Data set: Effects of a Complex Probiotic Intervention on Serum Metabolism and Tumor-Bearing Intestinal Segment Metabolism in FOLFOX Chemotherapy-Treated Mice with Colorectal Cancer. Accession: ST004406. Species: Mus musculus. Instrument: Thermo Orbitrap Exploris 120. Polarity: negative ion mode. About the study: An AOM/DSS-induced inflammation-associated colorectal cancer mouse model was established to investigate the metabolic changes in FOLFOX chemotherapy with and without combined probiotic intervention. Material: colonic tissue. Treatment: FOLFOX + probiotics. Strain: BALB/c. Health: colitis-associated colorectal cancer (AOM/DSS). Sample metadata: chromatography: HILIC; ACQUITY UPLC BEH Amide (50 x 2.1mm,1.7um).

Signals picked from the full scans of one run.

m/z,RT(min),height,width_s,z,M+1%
661.757,3.12,1.4e5,5,2,46
448.845,3.13,1.0e6,9,1,9
135.029,3.13,6.3e5,7,-,-
492.834,3.13,5.0e5,8,-,-
233.077,3.13,4.4e5,3,-,-
630.747,3.13,1.9e5,6,-,-
728.726,3.13,1.9e5,5,-,-
790.733,3.13,1.4e5,5,-,-
116.959,3.13,1.4e5,7,-,-
334.837,3.14,1.3e6,9,1,5
432.814,3.14,7.7e5,8,1,8
394.858,3.14,4.5e5,9,-,-
296.882,3.14,3.0e5,10,-,-
532.790,3.14,1.8e5,8,-,-
117.954,3.14,1.7e5,11,-,-
434.793,3.14,1.5e5,7,-,-
494.814,3.14,1.4e5,7,-,-
236.860,3.15,1.2e6,10,-,-
252.892,3.15,1.0e6,10,-,-
304.114,3.15,3.9e5,3,-,-
103.003,3.15,2.7e5,12,-,-
591.808,3.15,2.5e5,11,-,-
254.890,3.15,2.4e5,10,-,-
181.014,3.15,2.0e5,11,-,-
494.833,3.15,1.9e5,9,-,-
292.827,3.15,1.6e5,9,-,-
396.856,3.15,1.5e5,10,-,-
171.066,3.16,9.0e5,3,-,-
238.858,3.16,2.6e5,10,-,-
175.072,3.17,6.2e5,3,-,-
227.067,3.17,3.8e5,8,1,10
215.103,3.17,2.6e5,3,-,-
292.060,3.17,2.2e5,6,-,-
670.835,3.17,1.6e5,17,-,-
161.944,3.19,1.9e5,11,-,-
451.820,3.19,1.6e5,10,-,-
297.876,3.19,1.5e5,9,-,-
165.040,3.21,6.0e5,6,-,-
191.056,3.21,4.1e5,4,-,-
395.853,3.21,3.0e5,10,-,-
321.082,3.21,2.5e5,3,-,-
353.843,3.21,2.5e5,10,-,-
493.831,3.21,2.5e5,11,-,-
205.082,3.22,1.6e6,3,-,-
515.101,3.22,5.4e5,3,-,-
572.859,3.22,2.5e5,10,1,14
274.104,3.22,2.2e5,3,-,-
135.023,3.22,2.1e5,4,-,-
490.913,3.23,1.7e5,10,-,-
193.985,3.24,1.0e6,3,-,-
162.939,3.24,9.4e5,8,-,-
185.093,3.24,8.2e5,3,-,-
264.040,3.24,4.0e5,4,-,-
474.882,3.24,3.5e5,9,1,10
163.024,3.24,2.9e5,6,-,-
432.871,3.24,2.3e5,9,-,-
243.038,3.24,1.6e5,4,-,-
128.035,3.25,1.0e6,3,1,6
199.035,3.25,9.6e5,3,-,-
294.028,3.25,6.4e5,3,1,11
376.905,3.25,5.3e5,8,1,10
334.895,3.25,4.3e5,7,-,-
318.863,3.25,2.2e5,7,-,-
392.936,3.25,1.9e5,9,-,-
379.879,3.25,1.8e5,5,-,-
246.013,3.25,1.6e5,4,-,-
145.061,3.26,1.3e6,4,1,5
278.928,3.26,7.1e5,6,-,-
236.918,3.26,3.2e5,6,-,-
478.982,3.26,1.8e5,4,-,-
220.886,3.26,1.6e5,5,-,-
156.005,3.26,1.5e5,13,-,-
254.015,3.28,1.2e6,3,-,-
108.012,3.28,9.5e5,3,-,-
262.954,3.28,8.1e5,3,-,-
321.082,3.28,7.3e5,2,-,-
360.931,3.28,6.2e5,2,-,-
236.004,3.28,4.1e5,6,-,-
318.921,3.28,3.3e5,2,-,-
306.039,3.28,3.1e5,3,-,-
165.019,3.28,3.1e5,8,-,-
376.962,3.28,3.1e5,2,-,-
278.985,3.28,2.5e5,3,-,-
540.911,3.28,2.5e5,3,-,-
283.027,3.28,2.3e5,17,-,-
135.970,3.28,2.1e5,14,-,-
230.039,3.28,2.1e5,3,-,-
378.103,3.28,2.1e5,3,-,-
381.005,3.28,1.7e5,5,-,-
474.939,3.28,1.6e5,3,-,-
238.993,3.28,1.5e5,5,-,-
508.963,3.29,8.0e5,2,-,-
590.965,3.29,7.8e5,3,-,-
442.991,3.29,5.4e5,3,-,-
360.988,3.29,5.4e5,3,-,-
101.980,3.29,3.5e5,3,-,-
130.051,3.29,3.3e5,3,-,-
532.925,3.29,2.3e5,2,-,-
125.900,3.29,1.7e5,12,-,-
252.045,3.31,1.1e6,3,-,-
545.970,3.31,1.1e6,12,2,34
565.966,3.31,8.0e5,3,-,-
504.969,3.31,6.4e5,3,-,-
456.043,3.31,6.3e5,3,-,-
374.041,3.31,6.2e5,3,-,-
786.919,3.31,6.0e5,13,-,-
774.938,3.31,5.7e5,3,-,-
815.940,3.31,5.7e5,4,-,-
522.015,3.31,5.6e5,3,-,-
733.937,3.31,5.0e5,6,-,-
884.953,3.31,4.4e5,9,-,-
950.925,3.31,3.8e5,5,-,-
822.976,3.31,3.7e5,3,-,-
607.469,3.31,3.1e5,7,-,-
740.973,3.31,2.9e5,9,-,-
554.488,3.31,2.6e5,4,-,-
615.992,3.32,1.7e6,3,-,-
668.975,3.32,1.6e6,3,-,-
627.973,3.32,1.5e6,5,2,41
498.054,3.32,1.5e6,3,-,-
844.960,3.32,1.4e6,3,1,27
586.972,3.32,1.4e6,9,-,-
903.002,3.32,1.4e6,3,1,17
709.976,3.32,1.3e6,3,-,-
696.987,3.32,1.2e6,11,-,-
606.968,3.32,1.1e6,3,-,-
721.957,3.32,1.1e6,3,-,-
778.989,3.32,1.0e6,5,1,29
926.963,3.32,1.0e6,3,-,-
750.978,3.32,9.7e5,3,-,-
594.988,3.32,9.7e5,3,-,-
647.970,3.32,9.0e5,3,-,-
697.994,3.32,9.0e5,3,-,-
639.954,3.32,8.9e5,11,-,-
553.986,3.32,8.8e5,3,-,-
402.998,3.32,8.5e5,4,-,-
803.958,3.32,7.3e5,3,-,-
580.056,3.32,6.8e5,3,-,-
485.001,3.32,6.8e5,3,-,-
688.971,3.32,6.4e5,3,-,-
533.989,3.32,6.4e5,3,-,-
635.989,3.32,6.4e5,3,-,-
616.495,3.32,6.0e5,3,-,-
455.012,3.32,6.0e5,3,-,-
1008.965,3.32,5.3e5,3,-,-
575.493,3.32,5.2e5,3,-,-
389.999,3.32,5.0e5,3,-,-
985.005,3.32,5.0e5,3,-,-
791.979,3.32,5.0e5,3,-,-
320.996,3.32,4.8e5,6,-,-
885.962,3.32,4.6e5,3,-,-
860.991,3.32,4.6e5,5,-,-
669.477,3.32,4.6e5,3,-,-
763.460,3.32,4.5e5,3,2,76
512.984,3.32,4.4e5,6,-,-
587.473,3.32,4.4e5,6,-,-
209.003,3.32,4.2e5,4,-,-
802.951,3.32,4.2e5,13,-,-
710.477,3.32,4.1e5,3,-,-
700.953,3.32,4.1e5,7,-,-
553.009,3.32,3.8e5,5,-,-
70.337,3.32,3.8e5,3,-,-
657.495,3.32,3.6e5,3,-,-
681.457,3.32,3.6e5,7,2,74
897.945,3.32,3.6e5,4,-,-
741.952,3.32,3.6e5,4,-,-
966.957,3.32,3.4e5,5,-,-
155.032,3.32,3.1e5,5,-,-
729.973,3.32,3.0e5,4,-,-
567.003,3.32,2.9e5,4,-,-
199.069,3.32,2.9e5,3,-,-
649.008,3.32,2.9e5,4,-,-
673.026,3.32,2.8e5,4,-,-
698.497,3.32,2.7e5,5,-,-
804.952,3.32,2.6e5,4,-,-
116.972,3.32,2.6e5,6,-,-
904.982,3.32,2.5e5,5,-,-
73.000,3.32,2.3e5,4,-,-
689.473,3.32,2.2e5,5,-,-
648.472,3.32,2.1e5,5,-,-
472.002,3.32,1.8e5,6,-,-
337.235,3.32,1.7e5,7,-,-
562.057,3.33,1.7e6,3,-,-
810.045,3.33,1.7e6,3,1,23
373.009,3.33,1.3e6,3,-,-
611.123,3.33,1.2e6,2,-,-
892.047,3.33,1.1e6,3,-,-
704.499,3.33,1.0e6,3,-,-
291.006,3.33,9.0e5,3,-,-
663.497,3.33,8.8e5,3,-,-
622.496,3.33,8.1e5,3,-,-
175.072,3.33,6.6e5,6,-,-
674.488,3.33,6.6e5,3,-,-
171.027,3.33,6.4e5,4,-,-
644.060,3.33,6.3e5,3,-,-
974.051,3.33,6.3e5,3,-,-
786.500,3.33,5.8e5,2,-,-
173.017,3.33,5.8e5,4,-,-
692.518,3.33,5.5e5,3,-,-
621.506,3.33,5.2e5,3,-,-
580.505,3.33,5.1e5,3,-,-
675.478,3.33,5.0e5,4,-,-
832.027,3.33,4.4e5,3,-,-
839.484,3.33,4.2e5,2,-,-
756.493,3.33,3.9e5,2,-,-
998.013,3.33,3.5e5,3,-,-
624.057,3.33,3.3e5,3,-,-
851.464,3.33,3.3e5,3,-,-
663.998,3.33,3.2e5,3,-,-
705.000,3.33,3.1e5,3,-,-
363.250,3.33,2.4e5,5,-,-
352.211,3.33,2.4e5,3,-,-
539.503,3.33,2.0e5,3,-,-
82.004,3.33,1.9e5,6,-,-
225.993,3.33,1.7e5,3,-,-
234.046,3.34,1.7e6,3,-,-
564.036,3.34,1.5e6,4,-,-
246.108,3.34,1.2e6,3,-,-
179.037,3.34,1.2e6,3,-,-
364.058,3.34,1.2e6,3,-,-
119.016,3.34,1.1e6,3,-,-
152.044,3.34,1.0e6,3,-,-
282.056,3.34,1.0e6,3,-,-
446.061,3.34,9.0e5,3,-,-
482.034,3.34,7.8e5,4,-,-
668.021,3.34,6.1e5,3,-,-
255.109,3.34,5.7e5,3,-,-
752.005,3.34,5.6e5,3,-,-
834.007,3.34,5.6e5,3,-,-
750.024,3.34,5.1e5,3,-,-
633.487,3.34,4.8e5,3,-,-
716.480,3.34,4.5e5,4,-,-
699.023,3.34,4.1e5,3,-,-
581.494,3.34,4.1e5,4,-,-
634.476,3.34,4.1e5,5,-,-
798.483,3.34,3.9e5,3,-,-
586.018,3.34,3.5e5,4,-,-
916.009,3.34,3.5e5,3,-,-
400.031,3.34,3.3e5,4,-,-
159.029,3.34,3.2e5,5,-,-
166.983,3.34,2.9e5,5,-,-
177.040,3.34,2.8e5,5,-,-
138.987,3.34,2.6e5,4,-,-
686.469,3.34,2.5e5,4,-,-
237.061,3.34,1.9e5,5,-,-
89.037,3.34,1.4e5,4,-,-
259.090,3.35,1.5e6,3,-,-
172.957,3.35,1.2e6,3,-,-
155.001,3.35,1.1e6,5,-,-
87.008,3.35,8.8e5,5,-,-
182.031,3.35,7.7e5,5,-,-
281.107,3.35,6.2e5,5,-,-
190.035,3.35,6.1e5,3,-,-
147.029,3.35,5.3e5,3,-,-
592.485,3.35,5.1e5,4,-,-
232.093,3.35,4.9e5,3,-,-
196.993,3.35,3.3e5,3,-,-
171.077,3.35,3.3e5,3,-,-
102.019,3.35,3.2e5,6,-,-
769.463,3.35,2.6e5,4,-,-
274.039,3.35,2.3e5,3,-,-
730.019,3.35,2.2e5,3,-,-
504.016,3.35,2.2e5,3,-,-
124.007,3.35,2.1e5,4,-,-
645.468,3.35,2.0e5,4,-,-
191.067,3.36,1.4e6,3,-,-
191.019,3.36,1.3e6,3,-,-
154.947,3.36,9.0e5,3,-,-
75.008,3.36,8.4e5,3,-,-
173.008,3.36,7.1e5,3,-,-
155.020,3.36,6.7e5,6,-,-
99.008,3.36,5.3e5,5,-,-
122.022,3.36,4.4e5,12,-,-
141.030,3.36,4.2e5,6,-,-
94.980,3.36,3.7e5,5,-,-
551.484,3.36,3.2e5,4,-,-
593.474,3.36,2.8e5,3,-,-
158.043,3.36,2.8e5,3,-,-
233.029,3.36,2.5e5,8,-,-
604.466,3.36,2.3e5,3,-,-
712.931,3.36,1.9e5,7,-,-
386.040,3.36,1.8e5,4,-,-
147.946,3.36,1.8e5,54,-,-
72.993,3.36,1.6e5,3,-,-
304.038,3.36,1.5e5,4,-,-
614.984,3.38,1.5e6,14,-,-
557.951,3.38,6.7e5,9,-,-
618.949,3.38,5.2e5,13,-,-
524.965,3.38,4.3e5,13,-,-
868.922,3.38,4.1e5,12,-,-
692.936,3.38,3.8e5,9,-,-
659.949,3.38,3.8e5,8,-,-
658.972,3.38,2.9e5,14,-,-
745.917,3.38,2.6e5,7,-,-
640.455,3.38,2.2e5,8,-,-
140.974,3.38,2.1e5,5,-,-
616.993,3.38,1.8e5,4,-,-
826.912,3.38,1.7e5,9,1,66
660.452,3.38,1.4e5,7,-,-
722.949,3.38,1.4e5,9,-,-
734.931,3.38,1.4e5,7,-,-
532.981,3.39,1.5e6,14,-,-
131.046,3.39,6.2e5,3,-,-
577.946,3.39,4.8e5,7,-,-
536.946,3.39,3.3e5,9,-,-
581.912,3.39,2.2e5,9,-,-
540.911,3.39,1.9e5,9,-,-
716.897,3.39,1.7e5,7,-,-
746.911,3.39,1.4e5,6,-,-
450.978,3.40,1.6e6,11,1,11
598.953,3.40,1.4e6,10,1,12
368.975,3.40,1.2e6,11,1,9
220.118,3.40,1.1e6,3,-,-
516.950,3.40,8.6e5,10,-,-
286.973,3.40,5.9e5,10,-,-
622.914,3.40,5.6e5,9,-,-
434.947,3.40,5.0e5,9,-,-
610.933,3.40,4.6e5,9,-,-
569.932,3.40,4.1e5,9,-,-
142.995,3.40,3.2e5,13,-,-
528.930,3.40,3.0e5,9,-,-
146.082,3.40,2.9e5,3,-,-
352.944,3.40,2.9e5,9,-,-
347.032,3.40,2.5e5,3,-,-
429.036,3.40,2.5e5,3,-,-
556.942,3.40,2.2e5,9,-,-
112.985,3.40,2.1e5,13,-,-
810.881,3.40,1.9e5,8,-,-
728.877,3.40,1.8e5,9,-,-
675.895,3.40,1.8e5,7,-,-
646.875,3.40,1.8e5,8,-,-
302.121,3.40,1.7e5,3,-,-
634.894,3.40,1.7e5,7,-,-
100.985,3.40,1.7e5,10,-,-
475.948,3.40,1.6e5,9,-,-
270.941,3.40,1.5e5,8,-,-
651.934,3.41,4.1e5,13,-,-
720.949,3.41,3.7e5,11,-,-
483.964,3.41,2.1e5,9,-,-
566.468,3.41,2.0e5,9,-,-
892.885,3.41,1.7e5,6,-,-
704.917,3.42,5.7e5,9,-,-
663.915,3.42,3.0e5,9,-,-
630.929,3.42,2.6e5,8,-,-
599.454,3.42,2.5e5,7,2,68
671.931,3.42,2.5e5,7,-,-
589.928,3.42,2.3e5,9,-,-
744.910,3.42,1.9e5,9,-,-
259.129,3.42,1.8e5,4,-,-
173.093,3.42,1.7e5,3,-,-
312.001,3.43,9.2e5,3,-,-
121.029,3.43,8.0e5,4,-,-
290.019,3.43,7.9e5,3,-,-
227.066,3.43,3.1e5,3,-,-
249.996,3.43,2.4e5,4,-,-
642.910,3.43,1.5e5,8,-,-
757.899,3.43,1.4e5,7,-,-
204.970,3.44,4.1e5,10,-,-
202.083,3.44,2.5e5,3,-,-
558.453,3.44,2.0e5,8,-,-
225.098,3.44,1.6e5,3,-,-
693.437,3.44,1.6e5,7,-,-
156.027,3.45,1.3e6,3,-,-
320.033,3.45,2.3e5,2,-,-
232.093,3.45,2.1e5,4,-,-
238.030,3.45,1.9e5,3,-,-
101.980,3.46,5.0e5,11,-,-
606.939,3.46,1.7e5,9,-,-
594.959,3.46,1.4e5,9,-,-
638.945,3.47,4.8e5,12,-,-
161.056,3.47,4.6e5,3,-,-
194.905,3.47,2.2e5,7,-,-
548.927,3.47,1.8e5,9,-,-
630.959,3.47,1.8e5,6,-,-
495.964,3.47,1.5e5,5,-,-
614.928,3.49,1.5e5,7,-,-
495.944,3.49,1.5e5,9,-,-
696.930,3.49,1.5e5,8,-,-
105.037,3.50,7.5e5,3,-,-
426.960,3.50,3.0e5,7,-,-
344.957,3.50,2.6e5,9,-,-
248.998,3.50,2.2e5,2,-,-
241.093,3.50,2.1e5,7,-,-
548.955,3.50,2.1e5,7,-,-
466.952,3.50,1.9e5,9,-,-
166.996,3.50,1.8e5,2,-,-
204.033,3.51,5.2e5,3,-,-
218.077,3.51,4.0e5,3,-,-
447.033,3.51,1.6e5,7,-,-
390.100,3.52,2.9e5,3,-,-
308.098,3.53,1.6e6,3,1,13
413.052,3.53,1.2e6,7,1,9
473.072,3.53,1.2e6,6,1,14
495.054,3.53,7.9e5,7,1,14
555.075,3.53,5.8e5,6,1,19
579.037,3.53,4.3e5,6,1,19
555.189,3.53,4.2e5,5,1,24
497.034,3.53,3.7e5,6,-,-
577.057,3.53,3.0e5,6,-,-
747.087,3.53,2.9e5,3,-,-
